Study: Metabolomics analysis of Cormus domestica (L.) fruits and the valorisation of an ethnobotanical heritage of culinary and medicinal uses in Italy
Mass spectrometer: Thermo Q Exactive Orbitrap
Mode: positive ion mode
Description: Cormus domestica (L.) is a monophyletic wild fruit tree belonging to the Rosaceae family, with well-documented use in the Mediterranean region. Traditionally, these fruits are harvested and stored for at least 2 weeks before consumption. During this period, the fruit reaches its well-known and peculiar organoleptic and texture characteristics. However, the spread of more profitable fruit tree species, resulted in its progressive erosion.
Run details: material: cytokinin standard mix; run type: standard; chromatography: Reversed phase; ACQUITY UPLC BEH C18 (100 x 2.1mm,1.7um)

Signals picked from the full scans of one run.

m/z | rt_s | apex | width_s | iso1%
492.4408 | 724 | 3.1e6 | 2 | 31
116.9858 | 724 | 9.1e7 | 1 | -
133.0344 | 725 | 6.1e7 | 2 | -
149.0120 | 725 | 1.1e8 | 2 | -
90.9765 | 726 | 3.0e7 | 4 | -
149.0120 | 726 | 1.0e8 | 3 | -
116.9858 | 727 | 9.5e7 | 3 | -
133.0344 | 727 | 6.3e7 | 3 | -
116.9858 | 728 | 9.2e7 | 2 | -
87.0804 | 730 | 4.9e7 | 2 | -
133.0345 | 731 | 6.4e7 | 2 | -
116.9858 | 731 | 9.4e7 | 2 | -
90.9766 | 731 | 3.1e7 | 6 | -
87.0804 | 732 | 5.7e7 | 3 | -
87.0804 | 733 | 5.6e7 | 8 | -
149.0120 | 735 | 1.1e8 | 3 | -
90.9766 | 735 | 3.0e7 | 2 | -
133.0345 | 736 | 6.7e7 | 3 | -
116.9858 | 738 | 9.8e7 | 2 | -
133.0344 | 738 | 6.6e7 | 2 | -
90.9765 | 738 | 3.1e7 | 6 | -
87.0804 | 740 | 5.6e7 | 2 | -
133.0344 | 741 | 6.9e7 | 1 | -
133.0344 | 743 | 7.0e7 | 3 | -
116.9858 | 746 | 9.8e7 | 3 | -
133.0344 | 746 | 7.1e7 | 3 | -
90.9765 | 747 | 3.2e7 | 8 | 2
87.0804 | 748 | 5.3e7 | 4 | -
424.8964 | 749 | 2.6e6 | 105 | -
149.0120 | 750 | 1.2e8 | 13 | -
133.0344 | 750 | 7.3e7 | 3 | -
88.1120 | 752 | 1.3e7 | 149 | -
87.0804 | 753 | 5.4e7 | 7 | -
133.0344 | 757 | 7.6e7 | 2 | -
116.9858 | 758 | 9.6e7 | 2 | -
356.9091 | 758 | 3.0e6 | 113 | -
294.9387 | 758 | 4.1e6 | 111 | -
244.9009 | 759 | 3.1e6 | 110 | -
133.0344 | 759 | 7.8e7 | 4 | -
116.9858 | 760 | 1.0e8 | 7 | -
